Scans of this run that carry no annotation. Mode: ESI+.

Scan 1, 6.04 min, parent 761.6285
<peaks>
184.0732 0.504
185.0762 0.040
620.5330 0.052
703.5728 1.000
</peaks>

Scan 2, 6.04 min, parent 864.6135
<peaks>
679.5635 1.000
806.5652 0.198
</peaks>

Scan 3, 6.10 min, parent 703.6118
<peaks>
125.0000 0.066
184.0734 1.000
685.5640 0.106
701.3183 0.063
</peaks>

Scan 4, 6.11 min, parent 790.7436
<peaks>
369.3510 1.000
404.3881 0.302
603.5291 0.084
604.5352 0.097
605.5404 0.543
649.5139 0.043
</peaks>

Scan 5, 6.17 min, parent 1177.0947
<peaks>
369.3513 1.000
404.3881 0.941
790.7398 0.419
</peaks>

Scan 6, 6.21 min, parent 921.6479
<peaks>
626.5871 0.158
644.5966 0.164
806.6480 1.000
824.6583 0.334
886.6086 0.051
904.6183 0.280
921.6608 0.041
</peaks>

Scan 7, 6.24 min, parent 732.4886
<peaks>
86.0983 0.045
125.0004 0.096
184.0737 1.000
184.8511 0.047
184.9635 0.073
185.0697 0.045
730.2075 0.153
</peaks>

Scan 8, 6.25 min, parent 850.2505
<peaks>
223.0640 0.032
266.9976 0.045
281.0511 0.105
297.0830 0.032
341.0165 0.109
355.0692 0.418
371.0991 0.308
415.0365 0.020
429.0895 0.145
445.1196 0.154
503.1068 0.064
519.1404 0.028
577.1254 0.032
815.2133 0.134
850.2455 1.000
</peaks>

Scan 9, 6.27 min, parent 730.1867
<peaks>
184.0738 1.000
185.0763 0.075
589.5164 0.047
</peaks>

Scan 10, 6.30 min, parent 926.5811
<peaks>
184.0734 0.111
732.5529 1.000
926.5823 0.231
</peaks>

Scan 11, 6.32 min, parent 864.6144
<peaks>
184.0735 0.117
806.5681 1.000
864.6198 0.206
</peaks>

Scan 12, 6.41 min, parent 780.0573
<peaks>
184.0731 0.548
185.0776 0.062
575.4987 0.050
597.4819 0.166
605.5517 0.071
624.5137 0.076
721.4765 0.162
721.5532 0.050
758.5677 0.621
759.5693 1.000
760.5739 0.482
</peaks>

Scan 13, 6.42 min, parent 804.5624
<peaks>
184.0723 0.028
605.5494 0.662
621.4844 0.102
745.4787 0.104
804.5582 1.000
</peaks>

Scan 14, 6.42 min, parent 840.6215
<peaks>
184.0733 0.099
655.5644 0.606
699.5327 1.000
782.5680 0.730
</peaks>

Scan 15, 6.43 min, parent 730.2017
<peaks>
184.0724 1.000
185.0776 0.075
308.2954 0.050
712.5626 0.053
</peaks>

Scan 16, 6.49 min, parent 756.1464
<peaks>
184.0736 1.000
185.0748 0.062
262.2502 0.154
558.5262 0.287
560.5351 0.122
572.4821 0.064
576.5305 0.121
576.5540 0.041
732.5464 0.165
734.5620 0.094
736.5525 0.043
738.5873 0.671
753.5933 0.049
</peaks>

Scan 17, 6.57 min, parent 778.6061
<peaks>
184.0726 0.545
262.2519 0.270
580.5444 0.112
593.5377 0.067
598.5527 0.336
605.5477 0.321
606.5508 0.071
616.5629 0.052
637.5128 0.948
720.5472 1.000
760.6035 0.763
</peaks>

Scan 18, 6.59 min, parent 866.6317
<peaks>
184.0723 0.124
681.5784 1.000
767.5361 0.046
808.5833 0.985
</peaks>

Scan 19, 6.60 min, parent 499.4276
<peaks>
57.0713 0.012
97.1047 0.011
102.0362 0.019
132.0443 0.013
132.0545 0.012
149.0736 0.113
333.3441 0.010
351.3566 0.017
368.3879 0.010
380.4011 0.028
422.3995 0.245
422.4271 0.019
481.4118 0.012
499.4281 1.000
</peaks>

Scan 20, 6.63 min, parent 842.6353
<peaks>
184.0733 0.126
657.5804 0.390
784.5833 1.000
</peaks>

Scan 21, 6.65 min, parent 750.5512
<peaks>
184.0722 0.102
279.2659 0.046
363.2875 0.045
364.2615 0.320
365.2621 0.426
366.2663 0.189
385.2741 0.496
386.2768 1.000
387.2794 0.707
509.2835 0.062
510.2869 0.076
607.5082 0.050
608.5066 0.068
609.5141 0.557
692.5553 0.205
732.5176 0.078
</peaks>

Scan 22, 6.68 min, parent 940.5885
<peaks>
184.0721 0.091
746.5686 1.000
808.6652 0.244
826.6757 0.099
906.6323 0.121
940.5933 0.308
</peaks>

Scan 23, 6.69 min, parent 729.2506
<peaks>
125.0028 0.048
184.0748 1.000
253.2773 0.049
264.2583 0.042
264.2752 0.089
265.2712 0.233
284.2917 0.043
311.2483 0.060
339.2936 0.047
499.4425 0.046
531.5302 0.130
547.5269 0.076
548.5329 0.439
548.5589 0.064
549.5245 0.144
549.5463 0.331
566.5289 0.090
566.5575 0.208
567.5270 0.049
567.5533 0.499
711.5938 0.205
718.5633 0.110
</peaks>

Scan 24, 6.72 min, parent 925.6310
<peaks>
613.6086 0.065
630.6147 0.045
631.6190 0.202
649.6294 0.053
731.6028 0.144
792.6684 0.058
793.6697 1.000
811.6821 0.397
891.6373 0.632
</peaks>

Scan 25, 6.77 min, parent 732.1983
<peaks>
184.0730 1.000
185.0751 0.092
591.5220 0.041
</peaks>

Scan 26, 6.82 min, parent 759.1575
<peaks>
184.0723 1.000
185.0750 0.126
339.2897 0.043
605.5447 0.045
727.5506 0.045
734.5532 0.050
735.5742 0.056
756.5377 0.076
757.5525 0.060
</peaks>

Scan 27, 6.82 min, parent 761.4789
<peaks>
86.0976 0.045
124.9996 0.102
184.0721 1.000
184.8517 0.079
184.9616 0.057
185.0744 0.343
497.3405 0.046
759.1448 0.188
</peaks>

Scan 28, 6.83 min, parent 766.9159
<peaks>
184.0752 0.451
185.0772 0.140
186.0748 0.144
186.0914 0.049
187.0773 0.047
264.2783 0.044
341.3236 0.066
478.3199 0.059
568.5565 0.064
577.5042 0.086
586.5636 0.087
587.5665 0.043
625.5113 1.000
626.5140 0.224
749.6315 0.073
760.5750 0.062
</peaks>

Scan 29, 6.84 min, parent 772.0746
<peaks>
184.0722 0.504
262.2516 0.090
263.2565 0.109
313.2727 0.067
337.2716 0.068
504.3423 0.060
573.5415 0.188
574.5435 0.058
575.5073 0.085
577.5150 0.058
591.5526 0.136
599.5111 0.070
600.5088 0.080
723.4862 0.245
724.4935 0.171
753.6055 0.468
754.6097 0.173
760.5827 1.000
761.5839 0.946
762.5834 0.104
764.5983 0.053
772.0792 0.132
</peaks>

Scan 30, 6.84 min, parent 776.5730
<peaks>
385.2711 0.050
386.2781 0.080
387.2844 0.127
388.2607 0.188
389.3045 0.490
390.2771 0.066
591.5684 0.156
635.5366 1.000
</peaks>

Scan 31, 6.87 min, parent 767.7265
<peaks>
184.0726 0.288
185.0758 0.049
339.2907 0.044
340.2925 0.044
578.5406 0.042
626.5210 1.000
627.5318 0.201
758.5714 0.046
760.5726 0.113
761.5833 0.085
763.6175 0.058
</peaks>

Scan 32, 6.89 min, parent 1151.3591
<peaks>
184.0725 0.093
723.4948 0.080
760.5824 0.878
761.5868 0.137
782.5617 1.000
783.5757 0.080
1151.3627 0.290
</peaks>

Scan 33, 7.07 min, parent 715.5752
<peaks>
325.2737 0.423
326.2772 0.430
339.2895 0.921
340.2931 1.000
376.2606 0.478
377.2640 0.433
390.2761 0.213
391.2794 0.222
462.2962 0.051
463.2991 0.069
573.5254 0.072
574.5267 0.796
697.5350 0.079
</peaks>

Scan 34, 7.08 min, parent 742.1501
<peaks>
264.2680 0.280
278.2867 0.063
284.2943 0.057
544.5438 0.146
550.5562 0.219
562.5536 0.446
580.5639 0.066
601.5195 0.160
627.5266 0.068
724.6079 1.000
</peaks>

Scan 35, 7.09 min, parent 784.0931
<peaks>
184.0728 1.000
185.0768 0.059
262.2556 0.190
264.2694 0.063
478.3280 0.044
574.5458 0.062
586.5560 0.265
600.4973 0.113
600.5551 0.046
601.5007 0.054
603.5786 0.056
604.5659 0.340
622.5627 0.050
724.4916 0.129
765.6189 0.055
766.6176 0.778
782.5433 0.080
</peaks>

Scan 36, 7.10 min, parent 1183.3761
<peaks>
289.1501 0.138
760.5809 0.097
786.6066 0.104
811.6043 0.063
937.1041 0.184
937.6127 0.123
993.6530 0.099
1050.1993 0.169
1050.6843 0.062
1087.3391 0.087
1087.6685 0.067
1120.3591 0.468
1120.6945 0.430
1121.0293 0.062
1123.7173 0.063
1139.6954 0.061
1173.2644 0.172
1173.7651 0.086
1177.7147 0.170
1178.0499 0.153
1179.6017 0.066
1183.3868 1.000
</peaks>

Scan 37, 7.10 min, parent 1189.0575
<peaks>
289.1512 0.092
614.3239 0.055
713.3931 0.063
937.1082 0.124
993.6528 0.094
1050.1940 0.101
1050.6990 0.061
1087.3384 0.080
1087.6724 0.068
1120.3583 0.406
1120.6959 0.359
1123.7206 0.093
1139.3739 0.056
1139.7034 0.055
1173.2625 0.117
1173.7509 0.070
1177.7087 0.111
1178.0433 0.080
1183.3851 0.997
1183.7198 1.000
1184.0538 0.060
1189.0533 0.083
</peaks>

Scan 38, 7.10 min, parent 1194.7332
<peaks>
289.1504 0.100
614.3281 0.056
937.1066 0.092
993.6540 0.072
1050.1942 0.101
1050.6940 0.059
1087.3401 0.088
1087.6725 0.085
1120.3595 0.364
1120.6968 0.363
1123.7284 0.071
1124.2283 0.058
1139.3707 0.064
1173.2620 0.124
1173.7667 0.090
1177.7100 0.120
1178.0470 0.083
1183.3872 1.000
1183.7222 0.788
1184.0526 0.080
1189.0640 0.116
1189.3969 0.101
</peaks>

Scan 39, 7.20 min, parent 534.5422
<peaks>
252.2677 0.095
264.2675 1.000
282.2779 0.141
516.5115 0.112
</peaks>

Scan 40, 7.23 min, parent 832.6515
<peaks>
184.0728 0.147
647.5966 0.235
774.6006 1.000
832.6550 0.384
</peaks>

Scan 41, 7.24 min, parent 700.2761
<peaks>
309.2394 0.253
309.2557 0.045
311.2557 0.477
313.2794 0.404
337.2784 0.217
339.2918 0.047
339.3074 0.093
390.2727 0.167
392.2820 0.167
392.3032 0.184
559.5115 1.000
</peaks>

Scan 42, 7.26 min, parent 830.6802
<peaks>
59.0631 0.024
184.0730 0.070
185.0795 0.013
252.2701 0.030
264.2695 0.046
282.2773 0.025
328.3244 0.013
352.3201 0.007
562.5618 0.051
574.5581 0.107
576.5471 0.008
576.5755 0.015
592.5652 0.075
645.5858 0.027
650.6288 0.008
668.6625 0.011
754.6134 0.078
771.6125 0.018
772.6075 0.114
795.6669 0.010
827.9891 0.009
830.6808 1.000
</peaks>

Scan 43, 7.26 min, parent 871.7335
<peaks>
574.5518 0.106
592.5599 0.147
685.6090 0.093
686.6096 1.000
754.6147 0.472
772.6308 0.097
813.6186 0.241
871.7285 0.255
</peaks>

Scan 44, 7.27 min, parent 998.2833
<peaks>
221.0835 0.009
223.0634 0.010
266.9995 0.021
281.0542 0.053
297.0820 0.018
341.0164 0.045
355.0698 0.179
371.1003 0.185
415.0253 0.008
429.0837 0.129
445.1194 0.106
503.1050 0.076
519.1351 0.033
741.2272 0.011
947.1916 0.015
947.2349 0.009
963.2496 0.112
995.0744 0.011
995.1345 0.008
998.2809 1.000
</peaks>

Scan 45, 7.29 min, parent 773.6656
<peaks>
184.0730 0.049
264.2681 0.176
265.2719 0.134
563.5567 0.104
574.5529 0.104
575.5572 0.492
577.5731 0.071
592.5649 0.104
593.5676 0.556
611.5784 0.061
755.6181 1.000
</peaks>

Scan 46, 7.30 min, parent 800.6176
<peaks>
184.0731 0.139
264.2675 0.030
265.2707 0.031
313.2714 0.015
337.2745 0.025
339.2891 0.241
341.3031 0.022
590.5678 0.016
601.5731 0.026
602.5773 0.087
603.5308 0.316
604.5900 0.015
619.5842 0.028
620.5876 0.100
621.5394 0.095
638.6032 0.024
740.4900 0.077
782.6408 0.365
800.6183 1.000
</peaks>

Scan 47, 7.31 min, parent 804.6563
<peaks>
184.0732 0.162
746.6039 1.000
804.6548 0.140
</peaks>

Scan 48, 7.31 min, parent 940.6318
<peaks>
184.0729 0.114
746.6039 1.000
940.6282 0.225
</peaks>

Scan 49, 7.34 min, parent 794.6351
<peaks>
184.0732 0.532
262.2524 0.081
596.5750 0.063
614.5859 0.214
653.5490 1.000
776.6393 0.550
</peaks>

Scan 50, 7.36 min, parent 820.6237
<peaks>
184.0729 0.222
635.5858 0.028
679.5633 0.064
762.6000 0.629
820.6205 1.000
</peaks>

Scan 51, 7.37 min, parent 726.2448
<peaks>
121.1033 0.073
135.1212 0.103
263.2456 0.072
335.2397 0.061
335.2635 0.121
337.2740 0.504
339.2914 1.000
339.3166 0.081
388.2591 0.233
390.2771 0.153
462.3002 0.142
563.5377 0.210
585.5285 0.535
585.5477 0.160
</peaks>

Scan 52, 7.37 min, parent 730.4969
<peaks>
339.2892 0.737
340.2925 1.000
341.2957 0.675
390.2763 0.396
391.2797 0.600
392.2828 0.386
462.2965 0.041
463.3006 0.091
464.3044 0.087
587.5380 0.073
588.5419 0.130
589.5449 0.663
712.5527 0.092
728.2195 0.042
</peaks>

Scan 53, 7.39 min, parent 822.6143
<peaks>
184.0728 0.883
185.0747 0.044
681.5773 1.000
764.6027 0.517
804.6594 0.054
</peaks>

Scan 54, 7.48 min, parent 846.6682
<peaks>
184.0732 0.049
661.6083 1.000
788.6129 0.393
</peaks>

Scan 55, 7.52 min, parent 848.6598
<peaks>
184.0728 0.053
661.6104 0.114
662.6134 0.201
663.6180 1.000
789.6178 0.047
790.6210 0.416
</peaks>

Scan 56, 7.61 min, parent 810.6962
<peaks>
262.2529 0.053
263.2555 0.056
264.2677 0.090
265.2718 0.075
612.5970 0.121
627.5306 0.070
628.6017 0.051
629.6042 0.116
630.6081 0.357
648.6179 0.052
751.5228 0.099
792.6597 1.000
</peaks>

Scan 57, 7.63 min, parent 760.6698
<peaks>
184.0739 1.000
313.2747 0.222
339.2901 0.094
563.5394 0.460
578.5848 0.051
579.5909 0.075
580.5930 0.226
581.5489 0.310
596.5964 0.044
597.5994 0.123
598.6028 0.327
605.5474 0.042
758.1562 0.045
</peaks>

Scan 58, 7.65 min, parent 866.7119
<peaks>
59.0635 0.015
184.0738 0.067
185.0753 0.016
262.0513 0.017
262.2527 0.008
264.2731 0.010
610.5908 0.018
628.6024 0.064
681.5843 0.006
790.6529 0.146
808.5784 0.008
808.6617 0.031
808.6909 0.008
866.7079 1.000
</peaks>

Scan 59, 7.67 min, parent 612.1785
<peaks>
221.0867 0.056
268.9937 0.045
281.0507 0.048
283.0517 0.052
311.2567 0.061
312.2587 0.058
313.2739 0.379
314.2784 0.446
315.2809 0.148
337.2740 0.276
338.2793 0.450
339.2811 0.271
340.2960 0.097
341.2949 0.050
355.0699 0.128
356.0722 0.079
357.0682 0.175
576.5046 0.736
577.5093 1.000
579.1211 0.042
594.5154 0.053
612.1824 0.797
</peaks>

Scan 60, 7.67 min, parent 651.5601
<peaks>
59.0632 0.296
262.2544 0.034
263.2358 0.021
263.2536 0.026
280.2647 0.019
314.2754 0.013
353.2655 0.056
354.2848 0.030
379.2877 0.070
380.2871 0.146
382.3079 0.017
408.3215 0.023
410.3203 0.015
574.4825 0.022
574.5021 0.038
615.5857 0.044
633.5946 0.178
633.6236 0.012
634.4985 0.055
651.5582 1.000
</peaks>

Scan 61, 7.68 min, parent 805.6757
<peaks>
184.0736 0.291
392.2916 0.024
393.2981 0.018
413.3051 0.039
414.3069 0.054
608.5901 0.167
626.6058 0.202
642.6190 0.015
643.6378 0.015
664.5717 0.039
747.6019 0.093
788.6539 0.187
805.6702 1.000
</peaks>

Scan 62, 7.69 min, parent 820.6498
<peaks>
184.0737 0.147
605.6019 0.035
622.6074 0.055
623.6138 0.214
635.5838 0.104
640.6161 0.159
641.6249 0.617
658.6124 0.033
679.5652 0.047
762.5942 0.663
785.6627 0.069
803.6752 0.572
813.6795 0.035
820.6442 1.000
</peaks>

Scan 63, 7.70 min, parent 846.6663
<peaks>
184.0741 0.127
661.6102 0.749
667.6401 0.062
788.6127 1.000
829.6935 0.056
</peaks>

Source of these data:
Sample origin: Mus musculus
Time: 36 weeks of age
Strain: BKS (C57BLKS/J)
Material: sciatic nerve
Treatment: high-fat diet (54% kcal lard)
Method: QTOF positive mode
Genotype: wild type
Study: Metabolomics Workbench ST000780 - GNPS - High fat diet and sciatic nerves functions
Tags: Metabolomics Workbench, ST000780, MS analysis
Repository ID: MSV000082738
